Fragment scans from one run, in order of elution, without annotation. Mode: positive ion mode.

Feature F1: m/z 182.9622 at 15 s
 m/z (Th)        RA
-------------------
 116.9881        12
 134.9988        92
 135.9996        10
 144.9831        11
 153.0094        44
 158.9720        53
 162.9937       100
 163.9944        14
 172.9780        17
 176.9825        40

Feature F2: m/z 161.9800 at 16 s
 m/z (Th)        RA
-------------------
  60.0806         5
 103.0389         6
 133.0344         4
 138.9639         7
 156.9747       100
 157.9755         8

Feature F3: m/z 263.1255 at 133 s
 m/z (Th)        RA
-------------------
  64.9777        13
 116.0705        13
 120.0808        16
 126.9924         7
 184.1332         7
 263.1243       100

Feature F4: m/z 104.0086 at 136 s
 m/z (Th)        RA
-------------------
  58.0655         3
  60.9869        11
  78.9972        24
  84.9600         5
  97.0076       100
  99.0032         7

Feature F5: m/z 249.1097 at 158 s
 m/z (Th)        RA
-------------------
 129.1270         5
 213.0422        10
 231.0534        15
 249.1096       100

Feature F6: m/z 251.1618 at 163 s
 m/z (Th)        RA
-------------------
 193.0830        19
 251.1612       100

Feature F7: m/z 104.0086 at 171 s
 m/z (Th)        RA
-------------------
  58.0655         3
  60.9869        11
  78.9972        21
  84.9598         4
  97.0076       100
  99.0033         9

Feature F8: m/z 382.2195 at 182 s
 m/z (Th)        RA
-------------------
 153.8022         5
 319.2670         7
 382.2223       100

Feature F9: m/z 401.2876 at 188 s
 m/z (Th)        RA
-------------------
  70.0211         5
  84.0817         6
 140.0666         6
 203.7595         5
 285.3430         6
 338.2816         6
 349.6735         6
 379.8815         6
 401.2881       100

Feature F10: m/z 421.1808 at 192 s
 m/z (Th)        RA
-------------------
 189.1118         7
 233.0760       100
 234.0792         8
 251.0873        13
 337.1610         4
 339.1730         5
 355.1689         6
 383.1646        40
 384.1685         5
 401.1749        25

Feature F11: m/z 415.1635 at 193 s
 m/z (Th)        RA
-------------------
 209.0484         3
 227.0589        31
 245.0696       100
 246.0735         5
 263.0802        43
 415.1636        24

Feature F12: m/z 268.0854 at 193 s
 m/z (Th)        RA
-------------------
 107.0491         6
 171.0323         7
 189.0432         4
 209.0480         7
 227.0590        51
 245.0697       100
 246.0724         4
 263.0803        38

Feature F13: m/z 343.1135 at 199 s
 m/z (Th)        RA
-------------------
  58.9557         5
 100.9563         8
 184.1411         7
 207.2582         7
 244.0067         6
 284.8671         8
 325.1165        22
 343.1161       100

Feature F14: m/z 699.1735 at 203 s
 m/z (Th)        RA
-------------------
 231.0329         5
 249.0433         8
 267.0534         5
 325.0744        43
 343.0857        48
 344.0883         6
 369.0644       100
 370.0675         8
 387.0752        97
 388.0774        11

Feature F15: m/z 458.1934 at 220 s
 m/z (Th)        RA
-------------------
  52.0362         4
  73.9806         4
 201.0211         5
 257.0505         5
 274.0624         5
 275.0571        23
 363.9109         5
 458.1937       100

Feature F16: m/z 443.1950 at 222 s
 m/z (Th)        RA
-------------------
 118.0863        11
 241.0746        25
 242.0775         3
 259.0853       100
 260.0882         5
 277.0957        54
 278.0991         5
 302.1952         5
 443.1959        27

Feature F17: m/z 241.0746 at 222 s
 m/z (Th)        RA
-------------------
  56.9652         7
 147.0437         6
 167.0379         5
 185.0487        26
 197.0482         8
 199.0748        10
 203.0585        19
 211.0639        10
 223.0615        21
 241.0742       100

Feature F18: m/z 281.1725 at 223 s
 m/z (Th)        RA
-------------------
  55.0546         6
 153.9780         6
 206.1695         7
 241.0753        21
 259.0851        67
 263.0704        23
 277.0959        37
 281.1723       100

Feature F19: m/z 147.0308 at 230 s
 m/z (Th)        RA
-------------------
  91.0542        17
  97.0075         3
 119.0491        41
 119.0855         3
 122.0192         7
 124.0148       100
 142.0255         9

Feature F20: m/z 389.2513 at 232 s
 m/z (Th)        RA
-------------------
  94.9151         6
 104.0704        12
 336.0263         6
 362.0842         7
 389.2495       100

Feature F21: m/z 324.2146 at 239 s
 m/z (Th)        RA
-------------------
  83.0493        15
  91.8653         7
  95.0854         9
 109.1012        14
 121.1015         8
 324.2151       100

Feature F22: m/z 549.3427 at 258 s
 m/z (Th)        RA
-------------------
  81.9496         5
  88.9079         6
 203.1749         6
 226.7877         6
 271.7923         6
 299.1750        48
 300.1831       100
 425.2714         8
 451.9741         6
 549.3460        23

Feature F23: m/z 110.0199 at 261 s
 m/z (Th)        RA
-------------------
  67.0546        10
  72.9374         3
  77.9988        13
  79.0543         3
  81.0699         5
  87.0041       100
  96.0093         8
 105.0030         4

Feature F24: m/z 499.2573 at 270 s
 m/z (Th)        RA
-------------------
 213.0795         5
 239.0950         5
 251.0952         5
 269.1061        33
 287.1165       100
 288.1203         8
 305.1272        70
 306.1302         6
 499.2563        21

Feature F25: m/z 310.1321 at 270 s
 m/z (Th)        RA
-------------------
 213.0803        10
 231.0913         6
 239.0963        10
 251.0952        11
 257.1069         5
 269.1060        52
 287.1165       100
 288.1205         5
 305.1270        70
 306.1314         4

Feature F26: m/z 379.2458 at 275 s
 m/z (Th)        RA
-------------------
  54.0653         4
  54.0685         4
  58.9046         4
  67.0546         6
  91.8651         7
 222.9390         5
 319.2484         5
 344.2603        12
 361.2850        12
 379.2462       100

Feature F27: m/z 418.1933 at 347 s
 m/z (Th)        RA
-------------------
  56.9654        13
 170.9637        19
 295.1938        19
 299.1884        39
 313.2057        12
 317.2006        12
 359.1545        11
 377.1669       100
 391.1483        12
 395.1768        80

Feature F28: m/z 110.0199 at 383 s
 m/z (Th)        RA
-------------------
  67.0545         7
  72.9373         5
  77.9989        17
  81.0699         4
  86.0065         4
  87.0041       100
  88.0041         5
  96.0092         8

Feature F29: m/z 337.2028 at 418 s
 m/z (Th)        RA
-------------------
  53.9967        15
  64.9777        47
  68.9710        13
 305.6685        18
 337.2046       100

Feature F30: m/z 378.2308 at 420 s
 m/z (Th)        RA
-------------------
  72.9566         6
 178.9254         5
 331.8640         6
 337.2050        15
 355.2158       100
 373.2254        21

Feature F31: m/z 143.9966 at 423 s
 m/z (Th)        RA
-------------------
  56.9652         8
  62.9294         6
  70.0129        20
  79.0180       100
  84.9598        38
  88.0233        33
 102.9701         6
 120.9647        10
 121.9661        55
 122.0192        44

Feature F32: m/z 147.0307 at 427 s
 m/z (Th)        RA
-------------------
  64.9275         5
  97.0076         3
 105.0698         4
 119.0854        10
 122.0194         5
 123.9644        24
 124.0149       100
 142.0257        10

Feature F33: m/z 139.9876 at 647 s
 m/z (Th)        RA
-------------------
 116.9718       100

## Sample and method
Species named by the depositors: Rhinoceros
Acquired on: Q Exactive
Study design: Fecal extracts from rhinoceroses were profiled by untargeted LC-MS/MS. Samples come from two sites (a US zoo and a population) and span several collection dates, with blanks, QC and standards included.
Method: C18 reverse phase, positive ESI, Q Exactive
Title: SD Zoo - Rhino fecal samples 2019
